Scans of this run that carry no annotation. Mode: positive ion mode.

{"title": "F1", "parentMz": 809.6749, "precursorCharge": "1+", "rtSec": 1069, "x": [471.4011,550.4988,696.6287,707.5836,728.6968,773.6926,777.8264,791.6899,792.5719], "rel": [5,6,100,4,30,10,6,90,13]}

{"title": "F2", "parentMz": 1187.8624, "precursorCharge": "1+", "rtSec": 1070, "x": [654.4302,845.7490,1112.9429,1119.6299,1130.0328,1133.8486,1139.8497,1150.2700,1152.2106,1169.8834], "rel": [12,14,11,10,12,14,14,13,22,100]}

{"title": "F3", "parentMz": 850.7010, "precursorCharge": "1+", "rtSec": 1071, "x": [696.5569,792.6600,804.6442,814.6246,815.6273,832.7409,833.7501,850.7050], "rel": [5,5,5,14,4,100,15,77]}

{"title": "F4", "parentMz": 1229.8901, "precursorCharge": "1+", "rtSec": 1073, "x": [729.7015,761.6163,857.7850,907.8260,1070.0302,1084.8702,1112.8384,1184.0360,1211.9585,1213.0203], "rel": [25,13,9,8,13,13,9,9,100,9]}

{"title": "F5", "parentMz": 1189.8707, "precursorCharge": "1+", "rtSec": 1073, "x": [512.2053,893.4122,911.7304,1016.0342,1053.0127,1120.7620,1153.9741,1154.7200,1157.8811,1171.8726], "rel": [5,8,12,6,6,6,12,7,16,100]}

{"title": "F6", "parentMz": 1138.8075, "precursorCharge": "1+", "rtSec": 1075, "x": [592.3983,625.4391,643.4286,661.4243,675.5516,973.8674,1080.9148,1120.8953], "rel": [4,7,52,100,5,5,5,26]}

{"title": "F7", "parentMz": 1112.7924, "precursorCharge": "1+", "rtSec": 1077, "x": [592.3994,625.3504,629.5051,643.4082,647.4311,661.4019,722.7802,1094.7982], "rel": [5,6,11,51,22,100,5,43]}

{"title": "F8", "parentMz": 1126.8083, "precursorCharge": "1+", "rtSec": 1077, "x": [625.2585,643.4083,661.4386,1108.9569], "rel": [5,21,100,21]}

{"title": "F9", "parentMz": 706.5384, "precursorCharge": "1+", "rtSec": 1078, "x": [184.0039,688.7903,689.5240], "rel": [100,20,37]}

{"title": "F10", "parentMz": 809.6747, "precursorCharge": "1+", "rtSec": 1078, "x": [184.0728,185.0765,186.0772], "rel": [100,33,22]}

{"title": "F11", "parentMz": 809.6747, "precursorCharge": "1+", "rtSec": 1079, "x": [184.0632,185.0100,696.6158,707.7148,728.6180,751.8216,773.6957,791.6879,792.6260,809.6685], "rel": [12,5,36,9,9,4,8,100,13,61]}

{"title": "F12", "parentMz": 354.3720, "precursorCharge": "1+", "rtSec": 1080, "x": [297.1737,298.1135,336.3500], "rel": [20,100,8]}

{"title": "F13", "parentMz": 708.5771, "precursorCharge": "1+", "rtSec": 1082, "x": [184.0494,454.4146,472.3970,473.3927,567.5984,689.7416,690.6904], "rel": [16,35,100,4,9,5,14]}

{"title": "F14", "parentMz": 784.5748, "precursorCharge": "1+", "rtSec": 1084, "x": [184.0253,185.0145,186.0223,766.7314], "rel": [100,26,9,13]}

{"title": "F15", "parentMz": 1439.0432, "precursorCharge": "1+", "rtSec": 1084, "x": [412.2173,1262.9730,1263.9746,1264.9778,1439.0419], "rel": [1,10,9,2,100]}

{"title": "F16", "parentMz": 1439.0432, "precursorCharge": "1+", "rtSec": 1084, "x": [1263.0966,1264.1257,1265.1292], "rel": [80,100,34]}

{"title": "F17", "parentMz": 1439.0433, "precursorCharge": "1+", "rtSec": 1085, "x": [1263.0825,1264.0808], "rel": [100,79]}

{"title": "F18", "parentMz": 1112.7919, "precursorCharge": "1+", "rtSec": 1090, "x": [592.4946,625.4539,643.3906,661.4064,1094.8566], "rel": [4,6,43,100,17]}

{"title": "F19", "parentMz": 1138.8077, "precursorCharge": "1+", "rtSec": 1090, "x": [592.4137,625.4111,643.4087,661.4033,675.4576,973.7693,1120.8264], "rel": [4,7,55,100,7,4,23]}

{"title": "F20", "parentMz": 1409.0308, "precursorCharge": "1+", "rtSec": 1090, "x": [1233.0908,1234.0934], "rel": [100,89]}

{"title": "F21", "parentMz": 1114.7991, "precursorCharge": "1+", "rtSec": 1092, "x": [643.4568,644.4794,645.5308,661.4313,662.4612,663.4702,931.7506,949.8630,1078.8884,1096.8923], "rel": [24,45,34,53,100,77,5,6,5,47]}

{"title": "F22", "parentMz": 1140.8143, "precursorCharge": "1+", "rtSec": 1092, "x": [626.4671,627.5036,643.5298,644.4530,645.4448,661.5095,662.4536,663.4570,676.5726,1122.8615], "rel": [8,5,24,49,34,50,100,75,7,52]}

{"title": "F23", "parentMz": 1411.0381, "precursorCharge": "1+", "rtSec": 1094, "x": [1233.2139,1234.1727,1235.1594,1236.1465], "rel": [9,100,59,11]}

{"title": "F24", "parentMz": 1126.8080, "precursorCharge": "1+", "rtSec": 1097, "x": [99.9580,109.9839,134.8982,213.7582,258.2226,278.0355,501.9064,535.4464,620.5326,643.3846], "rel": [37,37,35,36,38,41,34,90,100,69]}

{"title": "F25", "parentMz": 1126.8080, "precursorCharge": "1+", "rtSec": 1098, "x": [592.4135,625.4799,643.3907,657.4565,661.3953,675.4219,961.7963,1108.9336], "rel": [5,6,53,8,100,17,5,29]}

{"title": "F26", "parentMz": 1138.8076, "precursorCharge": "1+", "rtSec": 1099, "x": [592.3204,625.5081,643.3867,647.4552,657.5215,661.4401,675.4399,1120.8506], "rel": [5,5,55,5,4,100,4,25]}

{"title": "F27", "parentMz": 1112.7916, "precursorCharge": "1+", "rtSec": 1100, "x": [592.4487,625.4921,643.4219,661.4425,1094.8479,1112.8081], "rel": [4,4,52,100,22,15]}

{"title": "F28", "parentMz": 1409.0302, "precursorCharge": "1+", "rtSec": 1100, "x": [1233.0387,1234.0167], "rel": [100,90]}

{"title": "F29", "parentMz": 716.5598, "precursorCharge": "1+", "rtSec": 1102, "x": [183.9895,554.5160,561.5190,575.5455,680.6104,697.6345,698.6114], "rel": [73,34,100,6,6,19,63]}

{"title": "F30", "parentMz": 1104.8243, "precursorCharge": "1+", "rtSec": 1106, "x": [558.4066,591.4742,609.4430,627.4825,973.8720,1086.9039], "rel": [4,6,42,100,6,27]}

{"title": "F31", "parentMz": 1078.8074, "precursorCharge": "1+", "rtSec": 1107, "x": [296.1964,314.2075,424.4144,496.3128,521.4302,591.3866,606.5192,609.3958,627.4099,634.5132], "rel": [39,30,33,31,74,47,66,100,32,38]}

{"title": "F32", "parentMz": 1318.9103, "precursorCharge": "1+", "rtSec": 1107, "x": [837.6816,905.5425,1016.9321,1120.0510,1158.4684,1198.0479,1283.0807,1301.0188,1301.8317,1308.5250], "rel": [16,15,16,15,17,21,17,100,18,30]}

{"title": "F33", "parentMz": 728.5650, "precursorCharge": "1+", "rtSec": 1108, "x": [184.0731,302.2836,303.2871,551.5012,569.5118,587.5216], "rel": [100,4,4,7,13,14]}

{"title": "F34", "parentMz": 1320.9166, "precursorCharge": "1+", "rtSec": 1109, "x": [473.2681,523.3105,553.5805,906.8542,1036.0841,1201.8940,1261.4674,1267.6959,1268.3822,1302.8894], "rel": [31,25,27,40,29,33,26,25,32,100]}

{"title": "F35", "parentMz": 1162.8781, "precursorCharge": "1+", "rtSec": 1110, "x": [296.1950,397.2492,478.3033,496.3143,547.4434,591.3866,609.3951,627.4036,632.5410,660.5268], "rel": [25,25,20,31,50,47,100,34,30,22]}

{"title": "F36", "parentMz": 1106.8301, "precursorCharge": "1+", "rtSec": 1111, "x": [592.4261,593.4374,609.4493,610.4485,611.4255,627.4894,628.4964,629.4512,975.8560,1088.8789], "rel": [5,6,26,49,29,53,100,59,10,56]}

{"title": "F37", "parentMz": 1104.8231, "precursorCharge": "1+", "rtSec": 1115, "x": [558.3733,591.4228,609.4406,627.4211,973.7473,1086.8801,1104.8217], "rel": [5,5,48,100,4,30,11]}

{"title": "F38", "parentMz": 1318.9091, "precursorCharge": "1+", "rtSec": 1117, "x": [815.5193,937.9903,962.0198,1056.5948,1063.0212,1064.2726,1081.2162,1229.9525,1283.1179,1300.9114], "rel": [44,30,32,34,29,44,55,65,100,58]}

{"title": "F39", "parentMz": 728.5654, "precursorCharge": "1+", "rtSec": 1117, "x": [95.0849,168.0777,184.0728,303.2859,551.4961,569.5097,587.5212], "rel": [4,6,100,4,6,7,14]}

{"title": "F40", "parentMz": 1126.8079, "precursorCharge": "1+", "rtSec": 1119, "x": [592.3984,625.4069,643.4014,661.3865,1108.8364], "rel": [5,7,51,100,20]}

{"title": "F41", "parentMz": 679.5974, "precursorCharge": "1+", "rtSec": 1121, "x": [184.0180,338.2368,339.2578,356.2847,366.3176,397.3081,524.5341,620.5876,660.6901,661.6320], "rel": [4,100,8,5,13,20,4,4,9,26]}

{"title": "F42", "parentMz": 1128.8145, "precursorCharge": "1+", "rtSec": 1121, "x": [643.4120,644.4556,645.4538,658.5350,661.4911,662.4728,663.4481,676.5536,677.5468,1110.8340], "rel": [23,52,36,6,50,100,76,7,5,56]}

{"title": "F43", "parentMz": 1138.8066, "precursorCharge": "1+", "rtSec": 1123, "x": [592.3568,625.4185,643.4110,661.4077,1120.8713], "rel": [6,6,48,100,26]}

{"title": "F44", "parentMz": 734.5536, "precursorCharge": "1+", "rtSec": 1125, "x": [184.0731,185.0768,274.2525,276.2681,278.2472,508.4873,524.4818,536.4816,554.4929,692.6364], "rel": [100,18,14,91,16,15,12,27,13,13]}

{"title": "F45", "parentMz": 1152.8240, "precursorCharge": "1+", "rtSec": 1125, "x": [606.4354,639.4843,643.4548,657.4008,661.4174,675.4061,987.7271,1134.9254], "rel": [4,7,10,52,18,100,4,24]}

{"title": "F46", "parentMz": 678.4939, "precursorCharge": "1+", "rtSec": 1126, "x": [151.9295,184.0661,338.2262,523.4628,537.5638,622.4730,642.6467,659.6135,660.6339,661.5600], "rel": [57,9,5,46,15,7,9,17,100,17]}

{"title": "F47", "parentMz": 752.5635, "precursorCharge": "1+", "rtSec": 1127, "x": [104.1066,166.0623,184.0731,466.3281,752.5714], "rel": [31,4,100,6,38]}

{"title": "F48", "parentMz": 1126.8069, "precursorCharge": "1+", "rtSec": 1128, "x": [592.3523,625.4120,643.4294,657.4908,661.4392,675.4359,961.8605,1108.8896], "rel": [6,7,49,15,100,40,5,28]}

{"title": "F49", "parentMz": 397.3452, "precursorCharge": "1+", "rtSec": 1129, "x": [149.0826,163.1022,175.1596,177.1114,191.1846,261.2277,271.1920,339.3875,379.3307,397.3416], "rel": [7,20,7,14,8,100,6,9,29,14]}

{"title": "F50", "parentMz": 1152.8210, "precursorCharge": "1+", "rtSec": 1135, "x": [592.3881,625.3102,643.3986,657.3814,661.3931,675.3917,987.6858,1093.8881,1094.9471,1134.8157], "rel": [8,7,45,24,100,48,6,8,30,36]}

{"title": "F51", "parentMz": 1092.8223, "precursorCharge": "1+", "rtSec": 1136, "x": [558.4504,591.5186,609.4318,627.4313,641.4080,961.7818,1074.9575], "rel": [6,7,39,100,8,6,26]}

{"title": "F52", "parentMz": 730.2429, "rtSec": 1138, "x": [184.0731,237.0788,311.0977,575.5023], "rel": [10,100,7,20]}

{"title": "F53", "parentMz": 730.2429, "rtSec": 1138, "x": [237.0301,575.5467,681.1792,711.6268,712.6427], "rel": [12,28,100,6,4]}

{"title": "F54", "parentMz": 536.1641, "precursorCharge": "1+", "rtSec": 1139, "x": [147.0655,149.0447,221.0842,223.0633,281.0505,299.0612,326.9653,341.0174,344.9759,415.0360], "rel": [22,29,13,8,100,38,15,15,9,41]}

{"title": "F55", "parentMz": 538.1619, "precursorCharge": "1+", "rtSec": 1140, "x": [281.0728,282.0695,283.0552,504.3368,505.1850,520.3486,521.1875], "rel": [10,6,14,7,44,20,100]}

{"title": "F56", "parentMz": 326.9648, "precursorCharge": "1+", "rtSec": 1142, "x": [173.0355,215.2140,217.1176,243.1987,271.1071,285.2347,291.3371,294.2596,307.9961,309.0115], "rel": [41,42,23,39,18,28,19,18,42,100]}

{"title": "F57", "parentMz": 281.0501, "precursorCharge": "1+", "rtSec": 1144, "x": [125.1034,129.0596,151.0310,175.0742,198.1111,238.9989,245.1771,248.9814,263.1404,266.0759], "rel": [34,17,18,27,26,19,57,48,100,23]}

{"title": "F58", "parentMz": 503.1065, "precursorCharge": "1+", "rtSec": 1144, "x": [147.0654,149.0446,221.0839,281.0504,299.0611,326.9651,341.0173,344.9757,359.0279,415.0359], "rel": [53,70,26,100,38,37,27,23,10,46]}

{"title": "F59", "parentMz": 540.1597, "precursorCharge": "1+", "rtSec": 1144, "x": [147.0654,149.0447,151.0413,281.0506,282.0508,283.0478,284.0482,285.0450,301.0584,419.0321], "rel": [21,33,25,32,25,100,33,39,40,56]}

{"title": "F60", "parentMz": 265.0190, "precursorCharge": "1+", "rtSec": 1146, "x": [137.0670,179.8537,186.1545,209.0385,247.1876,255.0652], "rel": [32,36,10,7,100,41]}

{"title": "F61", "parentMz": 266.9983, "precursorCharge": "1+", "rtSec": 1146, "x": [250.9843,258.9218], "rel": [100,22]}

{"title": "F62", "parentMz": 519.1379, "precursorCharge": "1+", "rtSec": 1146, "x": [280.9482,299.0296,500.4638,501.5497,503.0620], "rel": [60,9,4,6,100]}

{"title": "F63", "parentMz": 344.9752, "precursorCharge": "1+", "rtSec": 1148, "x": [219.1040,221.0276,229.1740,261.1063,275.1224,283.2652,285.1666,301.2552,309.2173,327.2298], "rel": [32,16,20,37,26,18,28,28,44,100]}

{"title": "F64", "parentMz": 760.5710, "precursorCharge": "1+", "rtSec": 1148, "x": [184.0730,185.0766,186.0774,496.3630,498.3784,500.3940], "rel": [100,25,9,4,5,4]}

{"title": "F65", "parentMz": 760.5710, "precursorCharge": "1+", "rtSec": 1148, "x": [184.0295,185.0153,186.0593,478.4769,480.3564,482.4594,496.3807,498.4213,500.4106,742.6847], "rel": [100,27,10,7,9,7,22,20,21,9]}

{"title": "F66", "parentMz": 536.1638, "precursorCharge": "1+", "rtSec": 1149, "x": [147.0655,149.0446,221.0842,223.0633,281.0505,299.0612,326.9654,341.0173,344.9760,415.0359], "rel": [22,30,12,8,100,39,14,15,9,40]}

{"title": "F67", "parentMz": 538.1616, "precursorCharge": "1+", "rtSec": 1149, "x": [147.0653,149.0446,281.0505,282.0508,283.0477,299.0609,301.0582,328.9628,343.0146,417.0338], "rel": [36,49,85,41,100,32,41,16,21,71]}

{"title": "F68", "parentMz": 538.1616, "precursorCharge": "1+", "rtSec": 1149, "x": [280.9699,281.9939,282.9884,505.0603,521.0698], "rel": [9,4,12,45,100]}

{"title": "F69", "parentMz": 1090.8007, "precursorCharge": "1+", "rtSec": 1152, "x": [1090.1447,1090.8827], "rel": [76,100]}

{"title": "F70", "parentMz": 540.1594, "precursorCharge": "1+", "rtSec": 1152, "x": [147.0654,149.0447,151.0414,281.0506,282.0510,283.0477,284.0484,285.0454,301.0581,419.0321], "rel": [21,30,23,30,25,100,32,39,41,59]}

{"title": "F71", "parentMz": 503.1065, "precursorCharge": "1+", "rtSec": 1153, "x": [147.0653,149.0445,221.0839,281.0503,299.0609,326.9650,341.0171,344.9757,359.0275,415.0356], "rel": [56,72,29,100,40,40,26,23,11,48]}

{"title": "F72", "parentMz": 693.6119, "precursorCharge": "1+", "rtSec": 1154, "x": [116.0703,184.0731,185.0767,352.2842,353.2870,366.2999,370.2946,380.3154,411.3573,693.6132], "rel": [4,14,2,25,1,2,1,3,6,100]}

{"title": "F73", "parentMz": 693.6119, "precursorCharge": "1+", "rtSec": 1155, "x": [184.0622,352.3124,353.2820,366.3559,370.2798,380.3204,411.3605,538.5858,634.7216,675.6945], "rel": [17,100,8,12,6,11,22,5,5,12]}

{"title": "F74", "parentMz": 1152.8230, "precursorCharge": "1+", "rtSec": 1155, "x": [592.4590,625.3489,643.3827,657.4131,661.4124,675.3715,987.8190,1134.9082], "rel": [5,9,53,10,100,18,4,25]}

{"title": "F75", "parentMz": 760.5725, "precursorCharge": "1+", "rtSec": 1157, "x": [129.1020,184.0730,185.0767,186.0773,393.3468,500.3940,536.3721], "rel": [6,100,23,9,4,5,5]}

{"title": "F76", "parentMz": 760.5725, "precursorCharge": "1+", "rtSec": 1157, "x": [183.9800,184.9856,393.3251,496.3895,498.4271,500.4113,518.3801,536.3737,635.5623,742.6782], "rel": [100,27,21,17,12,27,19,70,40,25]}

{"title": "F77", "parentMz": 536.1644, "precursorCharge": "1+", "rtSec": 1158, "x": [147.0654,149.0446,221.0840,223.0632,281.0504,299.0611,326.9652,341.0171,344.9757,415.0358], "rel": [23,29,12,10,100,40,14,17,9,41]}

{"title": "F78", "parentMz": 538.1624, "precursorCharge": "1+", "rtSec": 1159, "x": [147.0654,149.0446,281.0504,282.0509,283.0477,299.0612,301.0584,328.9628,343.0147,417.0344], "rel": [42,51,84,40,100,33,38,22,19,52]}

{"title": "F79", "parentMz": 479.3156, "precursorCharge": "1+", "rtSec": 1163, "x": [408.4027,423.2592,443.3736,444.4690,447.4135,460.5044,461.4514,462.4180,465.4079], "rel": [11,7,17,7,37,9,100,18,7]}

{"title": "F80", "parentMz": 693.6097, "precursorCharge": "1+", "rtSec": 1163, "x": [116.0704,184.0733,350.2687,351.2721,352.2845,353.2878,366.3002,380.3159,409.3425,693.6140], "rel": [8,6,23,7,7,3,6,6,6,100]}

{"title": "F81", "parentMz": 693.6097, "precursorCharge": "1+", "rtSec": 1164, "x": [350.3443,351.3356,352.3435,366.3630,367.3659,380.3879,409.3979,425.4342,634.5928,676.7564], "rel": [100,20,36,38,10,29,22,8,10,15]}

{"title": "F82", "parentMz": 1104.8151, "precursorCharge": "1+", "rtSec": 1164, "x": [1086.9407], "rel": [100]}

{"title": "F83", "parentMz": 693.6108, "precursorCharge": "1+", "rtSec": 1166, "x": [116.0702,152.0564,184.0729,185.0766,350.2680,352.2840,366.2996,380.3152,409.3417,693.6127], "rel": [4,2,23,3,20,3,3,4,5,100]}

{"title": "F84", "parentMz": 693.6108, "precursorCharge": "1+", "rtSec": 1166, "x": [184.0217,350.2825,351.2879,352.2992,366.3211,380.3174,409.3399,538.6135,634.6369,675.6740], "rel": [39,100,8,16,22,25,24,12,8,13]}

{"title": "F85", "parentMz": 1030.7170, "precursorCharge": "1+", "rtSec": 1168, "x": [336.1395,468.1983,486.2278,738.6638,770.5399,880.7042,892.6566,894.7170,898.6328,1012.7557], "rel": [23,100,32,10,5,4,11,7,27,28]}

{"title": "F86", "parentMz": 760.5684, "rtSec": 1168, "x": [184.0728,185.0764,186.0770,498.3776], "rel": [100,23,9,12]}

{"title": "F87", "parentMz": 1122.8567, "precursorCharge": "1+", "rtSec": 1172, "x": [669.7541,687.5885,719.0477,719.8389,751.1001,751.7558,783.1810,783.8846,1086.9098,1104.9906], "rel": [23,63,12,100,17,68,17,39,8,51]}

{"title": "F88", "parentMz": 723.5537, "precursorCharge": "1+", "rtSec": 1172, "x": [581.6808,582.5738,665.7315,704.6802,705.5910,706.4069], "rel": [7,16,4,15,100,4]}

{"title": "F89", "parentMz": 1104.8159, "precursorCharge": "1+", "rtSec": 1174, "x": [1104.1936,1104.9240], "rel": [22,100]}

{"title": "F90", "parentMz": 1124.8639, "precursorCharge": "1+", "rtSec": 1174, "x": [688.8257,689.7822,719.6632,720.8846,721.7687,752.7061,753.8666,784.9455,785.8370,1106.9595], "rel": [19,29,23,44,59,28,44,24,33,100]}

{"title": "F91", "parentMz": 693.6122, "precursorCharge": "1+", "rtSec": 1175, "x": [116.0702,152.0564,184.0730,185.0767,350.2682,352.2842,366.2998,380.3157,409.3419,693.6131], "rel": [4,2,13,2,19,3,2,4,4,100]}

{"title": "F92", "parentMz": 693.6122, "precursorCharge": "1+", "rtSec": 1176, "x": [184.0339,350.2838,352.2989,366.3362,380.3365,409.3449,538.5454,552.5959,674.6840,675.6396], "rel": [21,100,15,18,28,23,48,12,18,56]}

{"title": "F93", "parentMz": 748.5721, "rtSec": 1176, "x": [184.0729,185.0765,186.0772,706.6517], "rel": [100,26,10,8]}

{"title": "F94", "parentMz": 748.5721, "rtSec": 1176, "x": [184.0076,184.9648,186.0390,486.3965,498.4100,593.5984,705.8411,706.7207,729.7406,730.6913], "rel": [100,33,14,13,13,16,9,57,9,71]}

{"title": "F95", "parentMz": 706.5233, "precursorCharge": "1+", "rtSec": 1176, "x": [166.0721,184.0731,706.5254], "rel": [100,22,61]}

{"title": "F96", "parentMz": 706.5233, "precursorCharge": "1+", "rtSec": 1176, "x": [148.9658,165.9965,183.9961,537.5303,550.5167,551.5159,565.5866,670.6342,687.6550,688.6462], "rel": [8,60,37,24,10,18,9,9,36,100]}

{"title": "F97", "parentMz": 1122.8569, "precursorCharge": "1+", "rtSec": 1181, "x": [559.3738,661.5019,669.6926,687.7460,719.7723,751.7375,783.6412,1079.1685,1086.8802,1104.8881], "rel": [20,25,24,36,100,65,65,11,14,68]}

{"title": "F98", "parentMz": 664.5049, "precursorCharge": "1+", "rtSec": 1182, "x": [136.0615,137.0649,664.5043], "rel": [100,26,67]}

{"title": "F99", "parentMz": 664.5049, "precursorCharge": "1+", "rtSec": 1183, "x": [135.9698,136.9628,138.0615,384.2595,509.4718,591.5242,608.4559,628.5779,645.6700,646.5964], "rel": [100,49,4,4,7,12,7,9,8,66]}

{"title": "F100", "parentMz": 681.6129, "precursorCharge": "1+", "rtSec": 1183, "x": [338.2524,339.2356,356.2279,366.3062,380.3375,397.3352,622.6042,662.6453,663.6716,681.6216], "rel": [30,3,2,3,2,6,1,2,7,100]}

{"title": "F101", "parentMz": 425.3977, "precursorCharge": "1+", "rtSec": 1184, "x": [95.1224,109.1025,123.0840,125.1634,137.0051,151.1433,333.2972,351.4088,369.3698,407.3916], "rel": [12,14,13,7,7,7,12,21,100,29]}

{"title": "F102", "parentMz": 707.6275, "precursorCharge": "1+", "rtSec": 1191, "x": [184.0567,366.3359,367.2991,384.3128,425.4006,648.7008,689.6958], "rel": [8,100,13,6,21,5,7]}

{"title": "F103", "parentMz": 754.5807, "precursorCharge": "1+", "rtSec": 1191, "x": [104.1066,184.0729,326.3401,354.3732,613.5144,704.6561,718.6713,722.6660,736.6815], "rel": [5,100,6,5,8,7,11,20,42]}

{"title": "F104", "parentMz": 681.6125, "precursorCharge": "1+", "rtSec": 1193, "x": [338.2439,339.2149,356.2672,366.2753,380.2985,397.3334,622.4689,645.7926,662.6877,663.6652], "rel": [100,15,6,5,5,21,7,6,6,41]}

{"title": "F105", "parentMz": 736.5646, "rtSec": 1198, "x": [184.0730,185.0767,276.2680,280.2627,376.3204,472.3622,500.3936,510.5023,538.4968,556.5077], "rel": [100,19,97,38,19,71,83,19,54,24]}

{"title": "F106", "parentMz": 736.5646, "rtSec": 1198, "x": [368.3962,369.4152,454.3894,472.4070,482.3923,500.4451,538.5579,556.5534,558.5855,574.5693], "rel": [27,17,33,81,35,100,58,94,20,36]}

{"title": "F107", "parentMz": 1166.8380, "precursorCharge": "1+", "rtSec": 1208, "x": [592.4307,625.4152,643.4331,661.4239,675.4736,1001.8841,1148.9167], "rel": [4,9,55,100,7,4,20]}

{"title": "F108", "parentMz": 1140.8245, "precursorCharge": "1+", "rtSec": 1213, "x": [592.4012,625.4843,643.4415,661.4364,975.7755,1122.8958], "rel": [5,7,55,100,4,25]}

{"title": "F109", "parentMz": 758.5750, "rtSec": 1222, "x": [169.9810,184.0443,206.0277,456.3000,530.3311,535.5123,589.6082,740.6824], "rel": [4,8,100,7,8,6,9,16]}

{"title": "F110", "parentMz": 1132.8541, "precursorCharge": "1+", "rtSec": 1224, "x": [558.4753,591.4465,609.4359,627.4261,1001.9154,1114.9053], "rel": [5,8,46,100,4,23]}

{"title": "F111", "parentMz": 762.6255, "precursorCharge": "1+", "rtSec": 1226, "x": [183.9998,480.4116,482.4330,498.4337,499.4293,500.4193,501.3971,720.7494,743.6945,744.7057], "rel": [9,34,38,77,9,100,11,12,7,16]}

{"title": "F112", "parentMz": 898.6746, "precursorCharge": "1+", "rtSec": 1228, "x": [232.0583,336.1255,354.1317,880.7075], "rel": [6,100,46,18]}

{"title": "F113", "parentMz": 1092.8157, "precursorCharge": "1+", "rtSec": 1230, "x": [1092.2469,1092.9586], "rel": [59,100]}

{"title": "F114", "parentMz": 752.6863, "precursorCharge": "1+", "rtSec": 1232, "x": [425.4086,495.4083,717.7224,735.6291,752.6898], "rel": [14,7,26,100,8]}

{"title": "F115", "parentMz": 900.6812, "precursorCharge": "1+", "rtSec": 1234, "x": [232.0289,336.1206,337.1023,338.1172,354.1090,355.1398,356.1502,882.1354,882.7497,883.6833], "rel": [6,100,72,25,42,38,13,7,56,22]}

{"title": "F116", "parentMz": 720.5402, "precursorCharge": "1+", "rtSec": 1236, "x": [148.9423,165.9864,183.9734,470.3940,551.4941,564.5803,565.5584,579.5544,701.6404,702.6431], "rel": [12,100,17,39,16,19,41,32,21,50]}

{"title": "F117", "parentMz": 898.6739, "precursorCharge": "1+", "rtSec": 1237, "x": [232.0665,336.1691,354.1753,607.4609,880.7743], "rel": [5,100,47,5,19]}

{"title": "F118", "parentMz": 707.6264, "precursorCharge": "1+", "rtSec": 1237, "x": [184.0554,352.3315,366.3307,367.2922,384.3227,425.4124,552.5743,648.6753,688.7291,689.6973], "rel": [8,6,100,9,5,23,13,4,5,13]}

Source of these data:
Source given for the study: soil microbial community
Mass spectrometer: LTQ Orbitrap Velos Pro
Sample: material: arid grassland soil; method: LC-MS/MS positive mode, reversed-phase lipidomics; treatment: rewetting with water to 19% gravimetric water; time: 10 min after wet-up
Project: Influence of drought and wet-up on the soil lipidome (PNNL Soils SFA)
